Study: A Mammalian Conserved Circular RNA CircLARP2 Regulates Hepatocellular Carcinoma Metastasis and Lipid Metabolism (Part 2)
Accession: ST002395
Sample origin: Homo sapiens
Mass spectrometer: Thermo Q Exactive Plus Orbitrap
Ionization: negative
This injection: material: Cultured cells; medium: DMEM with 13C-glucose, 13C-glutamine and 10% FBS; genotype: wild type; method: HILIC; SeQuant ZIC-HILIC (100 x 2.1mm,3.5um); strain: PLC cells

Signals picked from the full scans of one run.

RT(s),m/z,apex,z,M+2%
828,135.913,5.1e5,-,-
828,874.592,2.3e5,-,-
828,257.919,2.0e5,-,-
828,145.942,7.1e5,-,-
828,706.822,2.5e5,-,-
828,517.834,1.9e5,-,-
828,296.881,2.3e5,-,-
828,390.861,1.7e5,-,-
829,524.850,1.6e5,-,-
829,576.864,5.1e5,-,-
829,875.599,1.8e5,-,-
829,644.851,1.7e5,-,-
829,380.845,1.6e5,-,-
829,136.894,4.9e5,-,-
830,160.935,4.2e5,-,-
830,166.994,4.1e5,-,-
830,788.545,3.0e5,-,-
830,863.558,2.9e5,-,-
830,883.536,2.8e5,1,-
830,136.872,2.3e5,-,-
830,846.571,2.3e5,-,-
830,860.530,2.3e5,-,-
830,847.575,2.3e5,-,-
830,852.592,2.1e5,-,-
830,880.616,2.1e5,1,-
830,787.533,2.0e5,-,-
830,844.564,1.7e5,-,-
830,879.612,1.6e5,-,-
830,126.930,1.6e5,-,-
830,446.906,4.2e5,-,-
830,150.948,1.8e5,-,-
830,230.956,3.3e5,-,-
830,773.559,2.6e5,-,-
830,839.550,2.4e5,1,-
830,172.830,2.2e5,-,-
830,905.620,2.2e5,-,-
830,849.582,2.1e5,-,-
830,604.338,2.0e5,-,-
830,770.547,1.7e5,-,-
830,810.530,1.7e5,1,-
830,873.591,1.6e5,-,-
830,612.364,1.5e5,-,-
830,152.978,7.4e5,-,-
830,760.514,5.6e5,1,-
830,170.833,4.6e5,-,-
830,599.321,3.3e5,1,-
830,835.534,3.0e5,-,-
830,791.552,2.3e5,-,-
830,772.554,2.1e5,-,-
830,154.974,2.0e5,-,-
830,851.589,1.9e5,-,-
830,771.551,1.9e5,-,-
830,765.530,1.8e5,-,-
830,249.041,1.8e5,-,-
830,812.544,1.5e5,-,-
831,166.924,5.3e5,-,-
831,514.893,2.6e5,-,-
831,602.331,3.3e5,-,-
831,786.532,3.3e5,-,-
831,836.541,3.2e5,-,-
831,837.542,3.1e5,-,-
831,168.836,2.9e5,-,-
831,616.378,2.2e5,-,-
831,790.546,1.9e5,-,-
831,774.562,1.8e5,-,-
831,134.875,1.8e5,-,-
831,834.530,2.9e5,-,-
831,209.919,2.1e5,-,-
831,386.862,1.9e5,-,-
831,118.927,1.9e5,-,-
831,613.367,1.6e5,-,-
831,191.946,1.0e6,-,-
831,232.915,3.6e5,-,-
831,259.934,2.5e5,-,-
831,318.875,1.8e5,-,-
831,154.898,1.6e5,-,-
832,126.881,6.2e5,-,-
832,763.524,4.2e5,1,-
832,128.878,4.0e5,-,-
832,789.543,3.1e5,-,-
832,775.565,3.1e5,1,61
832,614.371,2.1e5,-,-
832,762.520,2.1e5,-,-
832,611.361,2.1e5,-,-
832,170.871,2.1e5,-,-
832,766.536,2.1e5,-,-
832,601.327,1.9e5,-,-
832,266.032,1.9e5,-,-
832,172.868,1.6e5,-,-
832,129.976,5.1e5,-,-
832,300.902,3.0e5,-,-
832,368.889,2.3e5,-,-
832,448.832,1.6e5,-,-
832,187.861,1.6e5,-,-
832,160.842,1.0e6,-,-
832,162.839,9.3e5,1,33
832,119.947,3.0e5,-,-
832,257.819,1.9e5,-,-
832,181.917,1.6e5,-,-
832,233.861,1.5e5,-,-
832,119.907,4.7e5,-,-
832,221.842,3.4e5,-,-
832,102.957,3.2e5,-,-
832,255.822,2.3e5,-,-
833,167.837,7.5e5,-,-
833,118.927,3.6e5,-,-
833,238.932,2.4e5,-,-
833,522.284,2.1e5,-,-
833,524.300,2.1e5,-,-
833,310.857,1.7e5,-,-
833,169.834,9.4e5,-,-
833,136.892,9.2e5,-,-
833,155.874,6.3e5,-,-
833,215.922,4.2e5,-,-
833,135.895,3.7e5,-,-
833,185.911,3.7e5,-,-
833,157.872,2.8e5,-,-
833,206.824,2.7e5,-,-
833,243.953,2.0e5,-,-
833,121.904,1.8e5,-,-
833,525.293,1.7e5,-,-
833,163.897,1.7e5,-,-
833,153.869,1.7e5,-,-
833,160.977,1.0e6,-,-
833,231.932,9.7e5,-,-
833,187.942,6.3e5,-,-
833,384.935,6.2e5,-,-
833,299.919,2.1e5,-,-
833,582.881,1.8e5,-,-
834,198.932,5.6e5,-,-
834,230.869,4.6e5,-,-
834,197.856,2.4e5,-,-
834,226.963,1.6e5,-,-
834,261.775,1.6e5,-,-
834,479.009,1.5e5,-,-
834,102.932,1.0e6,-,-
834,222.841,9.0e5,-,-
834,201.859,8.8e5,-,-
834,216.854,8.3e5,-,-
834,118.927,6.8e5,-,-
834,100.926,6.2e5,-,-
834,284.878,6.2e5,1,-
834,228.010,6.1e5,-,-
834,183.856,5.1e5,-,-
834,312.909,4.3e5,1,-
834,258.901,4.2e5,-,-
834,225.798,3.8e5,-,-
834,198.864,3.7e5,-,-
834,118.900,3.2e5,-,-
834,270.862,3.1e5,-,-
834,227.796,2.9e5,-,-
834,214.874,2.4e5,-,-
834,150.889,2.3e5,-,-
834,377.070,2.3e5,-,-
834,228.842,2.1e5,-,-
834,202.858,2.1e5,-,-
834,101.924,2.1e5,-,-
834,174.864,2.0e5,-,-
834,145.924,2.0e5,-,-
834,223.841,1.9e5,-,-
834,113.926,1.9e5,-,-
834,156.981,1.8e5,-,-
834,132.900,1.7e5,-,-
834,256.846,1.6e5,-,-
834,299.776,1.6e5,-,-
834,179.038,9.0e5,-,-
834,260.902,6.5e5,-,-
834,328.890,3.4e5,-,-
834,268.868,3.2e5,-,-
834,246.886,3.1e5,-,-
834,232.897,2.1e5,-,-
834,184.916,1.7e5,-,-
834,257.857,1.5e5,-,-
834,137.999,9.2e5,-,-
834,198.832,8.5e5,-,-
834,129.936,5.5e5,-,-
834,173.926,3.4e5,-,-
834,232.059,2.8e5,-,-
834,217.854,2.1e5,-,-
834,247.073,1.6e5,-,-
835,396.877,1.8e5,-,-
835,164.998,6.2e5,-,-
835,298.988,5.5e5,-,-
835,242.976,2.2e5,-,-
835,333.898,2.0e5,-,-
835,213.819,1.8e5,-,-
835,236.759,1.6e5,-,-
835,232.764,5.9e5,-,-
835,138.860,3.6e5,-,-
835,277.006,3.5e5,-,-
835,221.025,2.9e5,-,-
835,287.612,1.9e5,2,-
835,256.955,5.2e5,-,-
835,239.075,3.5e5,2,-
835,152.925,3.5e5,-,-
835,179.981,2.4e5,-,-
835,154.924,1.7e5,-,-
835,110.934,1.5e5,-,-
836,230.766,3.4e5,-,-
836,182.955,2.1e5,-,-
